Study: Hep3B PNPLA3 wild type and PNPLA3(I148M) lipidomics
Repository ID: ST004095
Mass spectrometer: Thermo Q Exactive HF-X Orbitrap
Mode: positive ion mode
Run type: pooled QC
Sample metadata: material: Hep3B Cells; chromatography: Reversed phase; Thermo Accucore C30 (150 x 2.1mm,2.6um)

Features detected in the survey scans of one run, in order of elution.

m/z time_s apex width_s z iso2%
969.8822 1379 3.5e6 6 1 24
1020.9522 1379 1.6e6 6 1 26
551.5036 1380 6.1e5 6 1 -
738.7122 1383 6.9e5 5 - -
1030.9740 1385 1.8e6 15 1 -
1071.0047 1387 2.1e6 6 1 32
1004.9580 1390 3.9e6 8 1 26
1331.2499 1391 1.9e6 6 1 55
1241.0207 1392 7.7e5 6 1 41
948.9306 1393 9.9e5 9 1 23
778.7442 1393 7.8e5 7 - -
978.9424 1394 2.8e6 6 1 24
760.6894 1395 7.2e5 30 - -
922.9150 1398 8.2e5 6 1 -
1044.9894 1399 4.3e6 15 1 28
1492.3703 1401 2.8e6 7 1 71
808.7534 1401 1.3e6 6 1 21
1470.3960 1401 9.8e5 5 1 65
1104.0450 1402 1.3e6 5 1 42
757.6840 1402 1.1e6 7 1 -
243.2110 1402 6.9e5 5 - -
779.7397 1403 1.5e6 8 1 18
509.4749 1403 5.8e5 73 1 -
1281.0519 1405 3.3e6 6 1 47
1513.4368 1405 7.9e5 5 1 -
760.6752 1405 7.6e5 27 - -
778.7442 1405 7.1e5 6 - -
1023.9292 1406 5.7e5 8 1 37
997.9132 1411 7.1e5 6 1 -
1435.3893 1416 9.1e5 5 1 55
369.3513 1417 3.6e6 8 1 5
1399.3113 1424 1.0e6 7 1 53
1073.0200 1429 7.8e5 15 1 33
1047.0043 1433 8.3e5 15 - -
1548.4340 1441 6.0e5 6 1 73
1543.4845 1442 4.8e6 5 1 78
780.7588 1442 3.8e6 6 1 17
760.6757 1444 6.0e5 10 - -
1020.9874 1450 7.3e5 7 1 36
1491.4525 1461 3.0e6 5 1 59
754.7433 1461 8.2e5 6 1 -
369.3513 1462 7.1e6 6 1 5
234.0971 1472 1.2e6 159 - -
760.6758 1475 6.4e5 9 - -
760.6893 1477 7.4e5 94 - -
369.3512 1486 7.4e5 8 1 -
271.1514 1493 1.7e6 158 - -
760.6760 1493 5.8e5 21 - -
707.6052 1501 1.3e6 195 - -
217.1046 1501 1.2e6 160 - -
213.0869 1502 1.4e6 5 - -
498.9012 1502 6.7e5 5 - -
215.1252 1502 6.0e5 105 - -
226.9515 1502 4.9e6 5 1 -
294.9389 1502 1.4e6 5 - -
362.9262 1502 1.2e6 5 - -
430.9137 1502 1.1e6 5 - -
242.9255 1502 8.9e5 5 - -
356.9093 1502 6.0e5 6 - -
265.1322 1502 5.6e5 14 - -
288.9220 1503 1.3e6 5 - -
272.9443 1503 8.8e5 5 - -
220.9347 1503 8.0e5 5 - -
230.1238 1504 1.7e6 7 1 15
249.1547 1504 9.1e5 7 1 14
211.0928 1505 5.6e5 10 1 -
246.1013 1509 2.9e6 12 1 -
205.0748 1509 6.0e5 13 1 -
227.0703 1510 4.2e6 16 1 1
285.2171 1510 5.6e5 8 1 -
316.0015 1511 6.5e5 14 - -
208.0394 1517 1.8e6 25 1 -
760.5840 1636 6.6e5 3 1 -
226.0119 1699 1.4e6 4 - -
228.0073 1699 5.6e5 4 - -
